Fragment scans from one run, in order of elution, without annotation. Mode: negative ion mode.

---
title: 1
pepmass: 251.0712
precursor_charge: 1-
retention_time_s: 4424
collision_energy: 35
mass_to_charge: [251.068,223.052,207.118,208.113,222.035,209.012,206.199,224.094,178.939,149.069]
rel: [999,64,56,48,39,16,11,10,8,8]

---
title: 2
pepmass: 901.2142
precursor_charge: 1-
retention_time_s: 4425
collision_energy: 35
mass_to_charge: [783.166,856.490,883.480,685.460,813.508,497.049,816.648,561.478,528.907,769.525,743.747,711.116,857.125,674.237,620.033,722.282,649.436,562.930,880.867,794.961,839.564,843.594]
rel: [999,362,295,280,202,187,164,157,156,156,133,132,116,109,109,101,101,93,85,78,78,78]

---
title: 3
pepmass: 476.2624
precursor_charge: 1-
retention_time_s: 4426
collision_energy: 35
mass_to_charge: [278.257,277.307]
rel: [999,517]

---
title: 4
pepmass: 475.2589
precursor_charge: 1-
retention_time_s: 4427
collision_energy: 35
mass_to_charge: [277.196]
rel: [999]

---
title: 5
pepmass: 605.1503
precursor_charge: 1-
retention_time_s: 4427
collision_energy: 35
mass_to_charge: [564.263,270.116,269.035,546.107,474.238,563.150,545.073,473.168,444.238,311.260,456.237]
rel: [999,669,610,495,355,136,70,67,62,48,31]

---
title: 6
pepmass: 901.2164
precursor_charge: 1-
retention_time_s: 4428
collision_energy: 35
mass_to_charge: [648.427,466.956,856.766,840.470,488.587,842.558,649.332,882.902,545.431,865.323,854.822,838.593,813.587,780.520,869.056,789.376,829.083,812.289,768.576,651.428,753.370,799.482]
rel: [999,979,847,781,777,734,674,585,546,510,474,458,434,394,375,356,342,336,324,300,282,281]

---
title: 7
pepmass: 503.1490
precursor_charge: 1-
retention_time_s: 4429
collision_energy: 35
mass_to_charge: [251.155,323.039,457.182,341.215,485.288,281.191,220.953,299.236,459.469,441.195,325.400,475.336,212.977,484.120,225.107,251.811,488.570,346.402,423.314,489.465,353.353,393.195]
rel: [999,473,471,299,195,139,125,123,117,116,113,100,88,85,72,70,70,49,46,45,40,40]

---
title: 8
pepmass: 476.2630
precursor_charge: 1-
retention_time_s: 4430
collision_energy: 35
mass_to_charge: [278.245,277.177,214.984]
rel: [999,317,31]

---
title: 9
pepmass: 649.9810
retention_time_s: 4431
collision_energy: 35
mass_to_charge: [605.254,606.385,559.260,560.223,604.056,632.229,403.346,587.324,275.113,631.213,558.141,629.760,398.138,594.509,308.663,373.366,279.260,517.078,574.274,633.174,310.131,544.242]
rel: [999,322,153,128,120,84,83,66,55,52,52,50,49,48,41,39,37,33,33,31,30,30]

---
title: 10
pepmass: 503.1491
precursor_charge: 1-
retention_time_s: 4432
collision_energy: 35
mass_to_charge: [485.260,459.317,250.984,457.256,488.022,484.426,444.895,323.116,440.370,371.008,398.406,343.101,341.178,443.420,486.363,428.130,453.286,373.461,402.384,161.102,311.320,405.391]
rel: [999,787,695,678,639,517,458,324,227,201,187,184,182,151,151,144,138,138,138,125,107,94]

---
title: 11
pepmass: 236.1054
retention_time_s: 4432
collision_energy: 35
mass_to_charge: [192.071,218.143]
rel: [999,875]

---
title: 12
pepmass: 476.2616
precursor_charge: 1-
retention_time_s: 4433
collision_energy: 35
mass_to_charge: [278.308,277.249,457.786]
rel: [999,430,39]

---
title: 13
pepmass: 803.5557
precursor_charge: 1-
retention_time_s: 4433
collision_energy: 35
mass_to_charge: [743.516,784.962]
rel: [999,33]

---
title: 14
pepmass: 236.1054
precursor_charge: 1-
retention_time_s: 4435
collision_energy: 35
mass_to_charge: [218.184,192.063]
rel: [999,934]

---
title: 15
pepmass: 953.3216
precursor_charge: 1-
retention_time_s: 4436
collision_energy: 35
mass_to_charge: [757.256,777.208,597.160,581.407,401.089,579.270,904.989,759.016,811.111,755.201,548.961,531.004,543.181,339.117,756.183,935.162,909.467,567.166,783.094,733.464,323.402,324.354]
rel: [999,470,469,243,169,150,146,126,125,115,88,81,74,71,63,62,59,58,56,56,54,52]

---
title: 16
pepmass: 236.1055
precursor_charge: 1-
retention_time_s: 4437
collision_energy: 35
mass_to_charge: [192.181,218.039,207.179]
rel: [999,986,32]

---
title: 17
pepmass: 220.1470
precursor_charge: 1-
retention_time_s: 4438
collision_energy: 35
mass_to_charge: [205.077]
rel: [999]

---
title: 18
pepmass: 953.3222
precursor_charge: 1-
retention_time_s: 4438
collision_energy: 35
mass_to_charge: [757.137,777.121,597.096,905.316,935.230,581.359,401.247,811.224,697.320,441.199,759.293,702.635,909.650,563.315,861.494,661.524,713.299,837.087,531.202,621.047,729.162,311.216]
rel: [999,538,434,291,192,185,142,131,95,93,83,80,65,64,60,58,53,49,48,43,43,39]

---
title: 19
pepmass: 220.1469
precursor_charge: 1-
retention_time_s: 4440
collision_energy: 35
mass_to_charge: [205.115]
rel: [999]

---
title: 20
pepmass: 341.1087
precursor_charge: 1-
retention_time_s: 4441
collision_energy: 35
mass_to_charge: [178.991,323.398,160.952,112.955,118.888,143.088,297.063,322.740,100.952,131.022,281.071,325.225]
rel: [999,211,196,182,149,144,139,122,93,62,61,59]

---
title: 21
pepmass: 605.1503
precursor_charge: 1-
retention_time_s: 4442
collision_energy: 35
mass_to_charge: [269.054,563.190,473.243,545.161,443.178,311.164]
rel: [999,625,317,265,62,50]

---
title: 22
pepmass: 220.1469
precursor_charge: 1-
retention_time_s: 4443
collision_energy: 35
mass_to_charge: [205.054]
rel: [999]

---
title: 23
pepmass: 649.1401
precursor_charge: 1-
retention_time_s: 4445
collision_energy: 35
mass_to_charge: [605.190]
rel: [999]

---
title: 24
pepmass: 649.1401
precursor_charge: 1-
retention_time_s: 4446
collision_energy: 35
mass_to_charge: [606.211,605.378]
rel: [999,82]

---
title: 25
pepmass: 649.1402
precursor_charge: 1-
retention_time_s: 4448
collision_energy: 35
mass_to_charge: [605.114]
rel: [999]

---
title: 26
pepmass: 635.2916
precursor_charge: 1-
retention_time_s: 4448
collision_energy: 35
mass_to_charge: [293.142,236.073,299.144,221.172,593.227,284.053,341.137,575.113,603.209,491.175]
rel: [999,514,475,281,201,134,131,124,45,34]

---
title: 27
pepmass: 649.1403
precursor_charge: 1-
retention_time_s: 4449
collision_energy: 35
mass_to_charge: [605.279]
rel: [999]

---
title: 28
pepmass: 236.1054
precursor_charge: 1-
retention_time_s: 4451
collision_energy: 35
mass_to_charge: [193.130,219.164,192.216,218.114]
rel: [999,661,319,173]

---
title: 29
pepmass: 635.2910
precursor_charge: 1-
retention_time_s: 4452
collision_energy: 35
mass_to_charge: [293.175,236.146,299.102,221.244,593.156,575.261,284.225,341.204,491.215,220.214,603.176]
rel: [999,477,473,302,228,128,105,76,63,45,36]

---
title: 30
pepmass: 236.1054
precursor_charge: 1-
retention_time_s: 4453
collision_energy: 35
mass_to_charge: [193.128,219.173,192.192,218.106]
rel: [999,721,143,134]

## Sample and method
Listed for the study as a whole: Petroselinum crispum, blank sample
Acquired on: LTQ-FT (Thermo Fisher Scientific)
Sample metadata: cultivar: Paramount; treatment: greenhouse grown, 15N labeled; tissue: shoot; organism: Petroselinum crispum
Dataset: LC-MS analysis of parsley
Repository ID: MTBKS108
